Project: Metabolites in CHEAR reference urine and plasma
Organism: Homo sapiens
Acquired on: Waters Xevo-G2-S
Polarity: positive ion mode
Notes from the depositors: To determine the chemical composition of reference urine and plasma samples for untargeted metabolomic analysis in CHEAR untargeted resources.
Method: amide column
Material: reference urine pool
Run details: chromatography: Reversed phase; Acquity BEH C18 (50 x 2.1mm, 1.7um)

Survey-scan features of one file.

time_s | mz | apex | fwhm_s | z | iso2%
177 | 223.016 | 3.1e2 | 7 | - | -
178 | 257.147 | 8.9e2 | 4 | - | -
179 | 234.983 | 4.3e2 | 6 | - | -
179 | 538.974 | 3.5e2 | 6 | - | -
179 | 215.022 | 3.4e2 | 12 | - | -
180 | 621.049 | 9.5e2 | 7 | - | -
180 | 599.073 | 9.1e2 | 7 | - | -
180 | 170.033 | 8.2e2 | 7 | - | -
181 | 593.008 | 1.0e3 | 6 | - | -
181 | 431.056 | 9.0e2 | 10 | - | -
181 | 621.077 | 6.3e2 | 6 | - | -
181 | 689.037 | 5.1e2 | 5 | - | -
181 | 242.169 | 3.9e2 | 7 | - | -
182 | 168.105 | 6.7e2 | 8 | - | -
182 | 767.090 | 2.8e2 | 5 | - | -
183 | 383.108 | 5.7e2 | 7 | - | -
185 | 1020.174 | 2.7e2 | 6 | - | -
186 | 360.000 | 1.3e3 | 7 | - | -
186 | 900.085 | 6.2e2 | 5 | - | -
186 | 864.086 | 2.9e2 | 9 | - | -
187 | 225.037 | 4.6e2 | 5 | - | -
188 | 215.142 | 1.1e3 | 6 | - | -
188 | 94.065 | 9.2e2 | 9 | - | -
188 | 116.053 | 7.9e2 | 7 | - | -
188 | 142.085 | 7.1e2 | 7 | - | -
188 | 145.101 | 4.6e2 | 9 | - | -
188 | 1020.090 | 3.5e2 | 9 | 1 | -
188 | 956.092 | 2.3e2 | 10 | - | -
190 | 261.136 | 1.1e3 | 6 | - | -
191 | 104.070 | 1.2e3 | 5 | - | -
191 | 460.080 | 4.8e2 | 7 | - | -
191 | 1123.053 | 4.0e2 | 8 | - | -
191 | 813.092 | 4.0e2 | 7 | - | -
192 | 236.997 | 1.3e3 | 19 | - | -
192 | 155.081 | 1.2e3 | 7 | - | -
192 | 677.107 | 1.0e3 | 7 | - | -
192 | 663.033 | 8.0e2 | 9 | - | -
192 | 455.037 | 6.2e2 | 13 | - | -
192 | 460.064 | 5.0e2 | 8 | - | -
192 | 639.415 | 4.4e2 | 7 | - | -
192 | 103.958 | 4.1e2 | 6 | - | -
193 | 437.095 | 9.6e2 | 7 | - | -
193 | 186.111 | 4.9e2 | 8 | - | -
193 | 455.050 | 3.7e2 | 10 | - | -
193 | 221.086 | 2.9e2 | 4 | - | -
194 | 249.106 | 1.5e3 | 4 | - | -
194 | 349.189 | 1.2e3 | 15 | - | -
194 | 580.982 | 7.4e2 | 6 | - | -
194 | 242.027 | 5.7e2 | 5 | - | -
194 | 219.040 | 5.3e2 | 7 | - | -
194 | 258.979 | 4.0e2 | 8 | - | -
194 | 281.115 | 2.9e2 | 4 | - | -
195 | 349.176 | 1.5e3 | 15 | - | -
195 | 512.979 | 1.2e3 | 10 | - | -
195 | 457.054 | 9.3e2 | 13 | - | -
195 | 434.965 | 5.4e2 | 8 | - | -
195 | 146.976 | 5.2e2 | 7 | - | -
195 | 216.919 | 5.1e2 | 5 | - | -
196 | 158.093 | 1.4e3 | 4 | - | -
196 | 512.993 | 9.0e2 | 10 | - | -
196 | 444.969 | 8.1e2 | 5 | - | -
196 | 298.990 | 7.8e2 | 9 | - | -
196 | 457.062 | 6.1e2 | 6 | - | -
196 | 648.950 | 6.0e2 | 9 | - | -
196 | 716.944 | 5.0e2 | 8 | - | -
196 | 420.886 | 4.1e2 | 11 | - | -
196 | 731.016 | 3.9e2 | 12 | - | -
196 | 242.043 | 3.4e2 | 7 | - | -
197 | 158.964 | 1.3e3 | 14 | - | -
197 | 430.916 | 9.3e2 | 12 | - | -
197 | 498.903 | 8.0e2 | 10 | - | -
197 | 507.328 | 5.0e2 | 9 | - | -
197 | 457.037 | 4.8e2 | 6 | - | -
197 | 580.949 | 4.3e2 | 10 | - | -
197 | 595.022 | 4.3e2 | 10 | - | -
197 | 131.162 | 3.8e2 | 10 | - | -
198 | 144.982 | 1.3e3 | 21 | - | -
198 | 430.909 | 1.1e3 | 10 | - | -
198 | 444.996 | 1.1e3 | 12 | - | -
198 | 417.032 | 8.9e2 | 8 | - | -
198 | 512.971 | 8.2e2 | 9 | - | -
198 | 393.221 | 7.0e2 | 9 | - | -
198 | 294.936 | 6.4e2 | 8 | - | -
198 | 305.171 | 5.5e2 | 10 | - | -
198 | 507.336 | 5.4e2 | 14 | - | -
198 | 375.054 | 3.0e2 | 6 | - | -
199 | 360.978 | 1.1e3 | 13 | - | -
199 | 136.075 | 1.0e3 | 6 | - | -
199 | 362.936 | 7.8e2 | 6 | - | -
199 | 595.387 | 7.3e2 | 7 | - | -
199 | 158.958 | 6.7e2 | 9 | - | -
199 | 126.094 | 6.5e2 | 6 | - | -
199 | 634.878 | 4.7e2 | 7 | - | -
200 | 415.046 | 1.2e3 | 13 | - | -
200 | 595.369 | 7.6e2 | 11 | - | -
200 | 95.062 | 6.9e2 | 9 | - | -
200 | 315.031 | 6.3e2 | 7 | - | -
200 | 415.025 | 5.6e2 | 8 | - | -
200 | 90.979 | 4.7e2 | 16 | - | -
200 | 419.020 | 3.0e2 | 11 | - | -
